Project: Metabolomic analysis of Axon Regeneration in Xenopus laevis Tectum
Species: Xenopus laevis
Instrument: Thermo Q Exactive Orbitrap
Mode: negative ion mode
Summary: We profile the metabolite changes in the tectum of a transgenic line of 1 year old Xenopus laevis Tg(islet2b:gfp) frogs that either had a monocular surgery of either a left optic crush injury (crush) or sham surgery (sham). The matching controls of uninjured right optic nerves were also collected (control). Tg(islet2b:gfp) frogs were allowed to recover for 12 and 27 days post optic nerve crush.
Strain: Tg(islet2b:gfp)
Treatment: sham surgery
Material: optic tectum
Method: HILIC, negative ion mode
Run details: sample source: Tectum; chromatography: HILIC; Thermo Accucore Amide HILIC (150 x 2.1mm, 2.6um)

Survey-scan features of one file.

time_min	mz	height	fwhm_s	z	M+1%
5.39	120.9278	2.7e3	21	-	-
5.39	276.8249	2.6e3	6	-	-
5.39	260.8509	2.4e3	22	-	-
5.39	288.8513	2.2e3	6	-	-
5.39	107.9927	1.7e3	7	-	-
5.39	370.8152	1.7e3	9	-	-
5.44	789.4923	1.6e3	6	-	-
5.46	118.9297	1.8e4	4	-	-
5.46	212.9206	5.8e3	4	-	-
5.47	132.8669	3.2e4	4	-	-
5.47	164.8353	1.3e4	4	-	-
5.47	190.9279	1.1e4	6	-	-
5.47	196.9465	8.9e3	7	-	-
5.47	136.8621	8.3e3	4	-	-
5.47	120.9267	6.6e3	3	-	-
5.47	172.8672	6.0e3	5	-	-
5.47	158.8459	3.4e3	12	-	-
5.47	182.8961	3.0e3	15	-	-
5.47	146.9377	2.4e3	20	-	-
5.47	264.8613	2.0e3	17	-	-
5.47	87.7236	1.9e3	17	-	-
5.47	125.8985	1.9e3	24	-	-
5.47	184.8859	1.5e3	23	-	-
5.47	87.7249	1.4e3	55	-	-
5.47	174.8642	1.2e3	16	-	-
5.53	80.9736	3.0e4	4	-	-
5.53	134.8639	1.6e4	4	-	-
5.53	286.0812	3.1e3	16	-	-
5.53	104.9527	2.9e3	5	-	-
5.53	136.9088	1.5e3	25	-	-
5.53	789.5090	1.4e3	14	-	-
5.53	192.8628	1.3e3	8	-	-
5.54	162.8383	2.7e4	6	-	-
5.54	120.9267	5.4e3	8	-	-
5.54	130.9567	5.0e3	16	-	-
5.54	125.8992	3.0e3	12	-	-
5.58	244.9854	1.6e3	9	-	-
5.58	107.9927	1.4e3	7	-	-
5.60	102.9556	3.0e4	4	-	-
5.60	196.9465	2.3e4	4	-	-
5.60	92.0058	1.4e4	7	-	-
5.60	218.0932	1.1e4	10	-	-
5.60	170.9435	9.3e3	9	-	-
5.60	173.0907	8.2e3	8	-	-
5.60	92.9268	6.6e3	8	-	-
5.60	186.9176	6.5e3	8	-	-
5.60	137.0082	5.8e3	8	-	-
5.60	93.0067	5.7e3	7	-	-
5.60	123.9010	5.5e3	9	-	-
5.60	127.0002	5.5e3	12	-	-
5.60	280.9086	5.0e3	6	-	-
5.60	82.9529	4.7e3	5	-	-
5.60	136.8609	4.0e3	14	-	-
5.60	270.8799	3.0e3	15	-	-
5.60	189.9310	3.0e3	21	-	-
5.60	245.0434	2.5e3	10	-	-
5.60	338.8673	2.4e3	9	-	-
5.60	204.9437	2.4e3	21	-	-
5.60	188.9147	2.4e3	10	-	-
5.60	138.8592	1.9e3	19	-	-
5.60	114.9887	1.8e3	19	-	-
5.60	198.9446	1.8e3	10	-	-
5.60	256.9030	1.6e3	17	-	-
5.60	342.8776	1.6e3	14	-	-
5.60	150.9407	1.5e3	9	-	-
5.60	328.8385	1.3e3	8	-	-
5.60	135.9700	1.3e3	10	-	-
5.65	225.0614	1.2e4	6	-	-
5.65	264.9347	1.2e4	5	-	-
5.65	215.0325	1.1e4	10	-	-
5.65	231.0816	7.3e3	10	-	-
5.65	221.0527	7.1e3	10	-	-
5.65	238.9316	6.0e3	8	-	-
5.65	254.9058	5.1e3	12	-	-
5.65	258.9161	4.6e3	6	-	-
5.65	217.0296	3.1e3	13	-	-
5.65	322.8933	2.9e3	10	-	-
5.65	179.0555	2.8e3	17	-	-
5.65	129.9748	2.4e3	12	-	-
5.65	89.0232	2.3e3	10	-	-
5.65	248.8872	2.2e3	12	-	-
5.65	348.8961	2.2e3	13	-	-
5.65	240.9287	2.1e3	6	-	-
5.65	244.8768	2.0e3	8	-	-
5.65	185.0757	2.0e3	15	-	-
5.65	416.8837	1.8e3	6	-	-
5.65	87.7255	1.4e3	15	-	-
5.67	157.0110	1.6e3	13	-	-
5.68	128.9586	3.1e4	5	-	-
5.68	87.7263	1.5e3	46	-	-
5.70	332.9222	5.5e3	9	-	-
5.70	789.5232	1.5e3	44	-	-
5.70	242.9436	1.3e3	7	-	-
5.72	789.4986	1.8e3	12	-	-
5.77	80.9736	1.9e4	3	-	-
5.77	264.9347	9.4e3	5	-	-
5.77	238.9316	6.8e3	5	-	-
5.77	374.9069	1.1e3	18	-	-
5.79	128.9585	2.6e4	5	-	-
5.79	248.9605	1.6e4	5	-	-
5.79	196.9465	1.1e4	4	-	-
5.79	208.0643	9.1e3	5	-	-
5.79	170.9435	8.3e3	4	-	-
5.79	316.9481	7.1e3	5	-	-
5.79	134.8639	5.7e3	4	-	-
5.79	104.9527	5.3e3	5	-	-
5.79	332.9223	5.1e3	6	-	-
5.79	118.9297	4.1e3	5	-	-
5.79	113.9878	3.7e3	7	-	-
5.79	452.9234	1.3e3	37	-	-
5.82	87.7265	1.5e3	17	-	-
5.89	87.7247	1.4e3	30	-	-
5.93	248.9605	2.5e4	6	-	-
5.93	196.9465	1.7e4	4	-	-
5.93	264.9346	1.2e4	5	-	-
5.93	316.9482	9.4e3	4	-	-
5.93	238.9316	8.6e3	5	-	-
5.93	118.9297	8.0e3	3	-	-
5.93	332.9222	7.8e3	5	-	-
5.93	127.0002	6.5e3	5	-	-
5.93	254.9058	6.1e3	4	-	-
5.93	137.0082	3.7e3	10	-	-
5.93	212.9206	3.7e3	8	-	-
5.93	384.9359	3.4e3	12	-	-
5.93	130.9567	3.0e3	9	-	-
5.93	400.9099	2.4e3	5	-	-
5.93	416.8837	2.1e3	6	-	-
5.93	390.8812	1.7e3	14	-	-
5.93	299.0694	1.1e3	12	-	-
5.94	102.9556	2.0e4	4	-	-
5.94	225.0614	7.4e3	7	-	-
5.94	186.9176	3.8e3	6	-	-
5.94	256.9029	2.3e3	12	-	-
5.94	87.7261	1.4e3	18	-	-
5.94	87.7258	1.4e3	4	-	-
5.98	87.7285	1.2e3	9	-	-
6.01	102.9556	9.2e3	4	-	-
6.07	160.8413	2.1e4	4	-	-
6.07	132.8668	2.0e4	6	-	-
6.07	170.9435	1.3e4	4	-	-
6.07	118.9297	6.2e3	5	-	-
6.07	258.9160	5.9e3	6	-	-
6.07	306.9195	4.3e3	5	-	-
6.07	172.9406	3.3e3	5	-	-
6.07	189.9310	3.2e3	5	-	-
6.07	194.9882	3.1e3	12	-	-
6.07	326.9038	2.7e3	13	-	-
6.07	240.9288	2.6e3	7	-	-
6.07	262.9764	2.3e3	13	-	-
6.07	129.9748	2.2e3	5	-	-
6.07	223.0498	1.8e3	12	-	-
6.07	119.0339	1.7e3	12	-	-
6.07	123.9010	1.5e3	10	-	-
6.08	80.9736	2.8e4	4	-	-
6.08	105.0182	1.2e4	4	-	-
6.08	82.9707	1.2e4	5	-	-
6.08	92.0058	9.5e3	5	-	-
6.19	102.9557	1.7e4	4	-	-
6.19	162.8383	1.3e4	7	-	-
6.19	132.8669	1.2e4	6	-	-
6.19	160.8413	1.1e4	5	-	-
6.19	208.0643	1.0e4	6	-	-
6.19	170.9435	8.5e3	6	-	-
6.19	196.9466	7.5e3	5	-	-
6.19	190.9280	6.9e3	6	-	-
6.19	264.9347	6.4e3	6	-	-
6.19	92.0058	5.9e3	5	-	-
6.19	170.8702	5.2e3	7	-	-
6.19	225.0614	4.6e3	5	-	-
6.19	104.9527	4.5e3	5	-	-
6.19	89.0232	4.2e3	8	-	-
6.19	173.0907	3.7e3	5	-	-
6.19	210.0615	3.3e3	6	-	-
6.19	374.9071	1.7e3	12	-	-
6.19	87.7284	1.3e3	19	-	-
6.21	248.9606	2.0e4	7	-	-
6.21	128.9586	1.7e4	6	-	-
6.21	196.0723	7.7e3	6	-	-
6.21	316.9482	6.2e3	6	-	-
6.21	129.9748	2.6e3	7	-	-
6.21	789.5523	1.6e3	28	-	-
6.24	87.7269	1.4e3	24	-	-
6.35	105.0181	1.9e4	5	-	-
6.35	92.0058	1.4e4	8	-	-
6.35	132.8668	1.4e4	7	-	-
6.35	170.9435	1.1e4	8	-	-
6.35	104.9527	9.0e3	6	-	-
6.35	218.0933	8.6e3	10	-	-
6.35	238.9317	8.5e3	10	-	-
6.35	316.9482	8.4e3	10	-	-
6.35	170.8701	7.4e3	10	-	-
6.35	137.0082	4.8e3	12	-	-
6.35	127.0003	4.3e3	10	-	-
6.35	172.9406	3.9e3	13	-	-
6.35	262.9763	2.8e3	9	-	-
6.38	190.9279	1.1e4	9	-	-
6.40	196.0723	3.3e4	6	1	7
6.40	162.8383	2.7e4	6	-	-
6.40	160.8413	2.6e4	7	-	-
6.40	248.9606	1.9e4	9	-	-
6.40	208.0644	1.9e4	7	-	-
6.40	134.8639	9.9e3	7	-	-
6.40	105.0182	8.8e3	3	-	-
6.40	172.8672	6.8e3	9	-	-
6.40	89.0232	6.8e3	10	-	-
6.40	210.0614	6.5e3	5	-	-
6.40	130.0612	5.6e3	5	-	-
6.40	134.8651	5.5e3	17	-	-
6.40	136.8621	4.0e3	7	-	-
6.40	225.0614	4.0e3	8	-	-
6.40	129.9748	3.2e3	9	-	-
6.40	157.0110	3.1e3	6	-	-
6.40	174.9554	2.6e3	13	-	-
6.40	194.9882	2.6e3	12	-	-
6.40	254.9059	2.5e3	9	-	-
6.40	136.8610	2.4e3	7	-	-
6.40	87.7283	1.8e3	15	-	-
6.40	286.0813	1.5e3	9	-	-
6.40	789.5422	1.5e3	12	-	-
6.40	158.8459	1.3e3	10	-	-
6.43	332.9222	2.9e3	14	-	-
6.43	189.9310	2.7e3	12	-	-
6.50	160.8413	2.5e4	4	-	-
6.50	162.8384	2.2e4	4	-	-
6.50	132.8669	1.2e4	4	-	-
6.50	190.9280	9.6e3	4	-	-
6.50	134.8639	7.8e3	4	-	-
6.50	170.8702	5.3e3	4	-	-
6.50	238.9317	5.3e3	4	-	-
6.50	264.0605	4.3e3	5	-	-
6.52	789.5276	1.3e3	30	-	-
6.54	789.5783	1.2e3	9	-	-
6.68	248.9606	2.7e4	4	-	-
6.68	196.0723	2.6e4	4	-	-
6.68	208.0644	2.5e4	4	-	-
6.68	134.8639	2.0e4	4	-	-
6.68	128.9586	1.8e4	4	-	-
6.68	164.8354	1.8e4	4	-	-
6.68	170.9436	1.6e4	4	-	-
6.68	215.0325	1.4e4	4	-	-
6.68	190.9280	1.4e4	5	-	-
6.68	134.8651	1.3e4	5	-	-
6.68	238.9316	1.1e4	5	-	-
6.68	170.8702	1.1e4	4	-	-
6.68	210.0615	9.8e3	4	-	-
6.68	316.9481	9.0e3	4	-	-
6.68	102.9557	8.9e3	4	-	-
6.68	172.8672	7.7e3	5	-	-
6.68	218.0933	7.0e3	4	-	-
6.68	196.9466	6.8e3	6	-	-
6.68	264.0606	6.1e3	4	-	-
6.68	258.9161	6.0e3	12	-	-
6.68	225.0615	5.9e3	5	-	-
6.68	127.0002	5.7e3	5	-	-
6.68	104.9527	5.2e3	4	-	-
6.68	264.9348	5.1e3	5	-	-
6.68	174.9554	4.4e3	5	-	-
6.68	306.9195	4.4e3	7	-	-
6.68	384.9359	4.1e3	6	-	-
6.68	172.9406	3.9e3	4	-	-
6.68	189.9311	3.9e3	6	-	-
6.68	221.0527	3.8e3	10	-	-
6.68	217.0296	3.8e3	4	-	-
6.68	286.0813	3.8e3	9	-	-
6.68	157.0110	3.6e3	10	-	-
6.68	332.9222	3.3e3	5	-	-
6.68	254.9058	3.0e3	9	-	-
6.68	240.9287	3.0e3	5	-	-
6.68	118.9297	3.0e3	5	-	-
6.68	330.9642	2.0e3	4	-	-
6.68	87.7284	1.5e3	9	-	-
6.71	789.5570	1.7e3	12	-	-
6.80	160.8413	1.9e4	4	-	-
6.80	80.9736	1.7e4	3	-	-
6.80	82.9707	6.4e3	5	-	-
6.80	82.9529	5.6e3	4	-	-
6.80	104.9527	3.3e3	5	-	-
6.80	89.0232	3.0e3	9	-	-
6.82	87.7296	1.6e3	17	-	-
6.85	132.8669	2.6e4	4	-	-
6.85	248.9606	2.1e4	4	-	-
6.85	196.0723	1.1e4	4	-	-
6.85	190.9280	1.0e4	4	-	-
6.85	170.8702	1.0e4	4	-	-
6.85	136.8619	7.4e3	7	-	-
6.85	215.0326	7.4e3	4	-	-
6.85	210.0615	6.5e3	7	-	-
6.85	196.9466	6.1e3	4	-	-
6.85	218.0933	5.8e3	7	-	-
6.85	129.9748	4.7e3	9	-	-
6.85	136.8610	3.0e3	10	-	-
6.85	148.0065	1.5e3	9	-	-
6.89	87.7268	1.5e3	28	-	-
6.94	208.0644	3.2e4	4	-	-
6.94	164.8354	2.1e4	5	-	-
6.94	248.9606	2.0e4	4	-	-
6.94	128.9586	1.6e4	5	-	-
6.94	170.8702	1.5e4	5	-	-
6.94	170.9436	1.2e4	9	-	-
6.94	172.8672	1.1e4	5	-	-
6.94	218.0933	9.2e3	5	-	-
6.94	215.0326	9.1e3	5	-	-
6.94	210.0615	8.9e3	5	-	-
6.94	238.9317	8.7e3	5	-	-
6.94	196.0723	8.7e3	5	-	-
6.94	316.9481	7.3e3	4	-	-
6.94	104.9527	6.0e3	5	-	-
6.94	180.8991	5.9e3	8	-	-
6.94	264.9348	5.5e3	5	-	-
6.94	196.9466	5.4e3	5	-	-
6.94	137.0082	4.7e3	18	-	-
6.94	174.9555	4.6e3	8	-	-
6.94	160.9147	3.5e3	18	-	-
6.94	189.9311	3.3e3	13	-	-
6.94	208.9343	2.5e3	10	-	-
6.94	194.9882	2.3e3	14	-	-
6.94	322.8934	2.0e3	13	-	-
6.94	87.7238	1.5e3	6	-	-
6.97	158.9903	2.8e3	10	-	-
7.01	160.8413	3.3e4	4	-	-
7.01	82.9707	1.6e4	4	-	-
7.01	92.0058	1.2e4	4	-	-
7.01	170.8702	7.6e3	8	-	-
7.01	92.9268	5.1e3	15	-	-
7.01	93.0067	4.5e3	8	-	-
7.01	84.9500	3.5e3	12	-	-
7.10	80.9736	3.4e4	4	-	-
7.10	172.0873	3.0e4	6	-	-
7.10	82.9707	1.2e4	4	-	-
7.11	789.5712	1.8e3	10	-	-
7.17	87.7277	1.5e3	20	-	-
7.18	160.8412	2.0e4	4	-	-
7.18	128.9585	5.3e3	4	-	-
7.20	87.7293	1.8e3	16	-	-
7.22	132.8669	2.5e4	4	-	-
7.22	134.8639	1.7e4	8	-	-
7.22	102.9556	1.5e4	4	-	-
7.22	82.9528	9.0e3	4	-	-
7.22	218.0932	6.0e3	4	-	-
7.24	87.7258	1.5e3	14	-	-
7.31	158.9779	1.6e3	7	-	-
7.31	150.8858	1.4e3	16	-	-
7.32	196.0721	4.4e3	4	-	-
7.32	228.9028	3.2e3	15	-	-
7.32	789.5593	2.3e3	16	-	-
7.32	145.0610	1.7e3	14	-	-
7.34	102.9557	3.2e4	5	-	-
7.34	248.9606	2.4e4	8	-	-
7.34	82.9707	2.2e4	4	-	-
7.34	128.9586	1.7e4	8	-	-
7.34	92.0058	1.7e4	5	-	-
7.34	134.8651	1.7e4	10	-	-
7.34	170.8702	1.7e4	4	-	-
7.34	82.9529	1.6e4	5	-	-
7.34	170.9436	1.3e4	5	-	-
7.34	210.0614	1.2e4	12	-	-
7.34	136.8622	1.1e4	15	-	-
7.34	218.0933	1.0e4	12	-	-
7.34	316.9482	8.1e3	5	-	-
7.34	238.9317	8.1e3	15	-	-
7.34	137.0082	6.8e3	14	-	-
7.34	89.0232	6.7e3	5	-	-
7.34	129.9748	6.2e3	4	-	-
7.34	93.0067	5.4e3	7	-	-
7.34	264.9348	5.3e3	9	-	-
7.34	196.9466	5.1e3	8	-	-
7.34	215.0325	4.9e3	20	-	-
7.34	286.0813	4.9e3	7	-	-
7.34	235.0836	4.7e3	4	-	-
7.34	256.0497	4.5e3	16	-	-
7.34	172.9406	3.9e3	21	-	-
7.34	158.9903	3.8e3	17	-	-
7.34	384.9359	3.8e3	13	-	-
7.34	119.9459	3.6e3	4	-	-
7.34	306.9195	3.3e3	13	-	-
7.34	242.9436	3.2e3	9	-	-
7.34	240.9287	3.0e3	16	-	-
7.34	332.9223	3.0e3	19	-	-
7.34	208.9343	2.9e3	14	-	-
7.34	157.0111	2.6e3	8	-	-
7.34	148.0065	2.5e3	5	-	-
7.34	225.0614	2.5e3	9	-	-
7.34	262.9764	2.3e3	17	-	-
7.34	146.9651	2.1e3	13	-	-
7.34	157.8713	2.1e3	9	-	-
7.34	119.0339	1.8e3	9	-	-
7.34	330.9640	1.8e3	14	-	-
7.34	197.9628	1.7e3	8	-	-
7.34	316.8748	1.6e3	12	-	-
7.34	231.0817	1.4e3	9	-	-
7.34	231.9316	1.3e3	9	-	-
7.34	87.7301	1.3e3	7	-	-
7.34	250.8843	1.2e3	10	-	-
7.34	87.7294	1.1e3	12	-	-
7.36	92.9268	8.9e3	4	-	-
7.36	84.9499	6.5e3	14	-	-
7.36	118.9297	2.3e3	15	-	-
7.36	169.8733	1.4e3	8	-	-
7.39	134.8640	2.7e4	12	-	-
7.39	190.9280	1.4e4	9	-	-
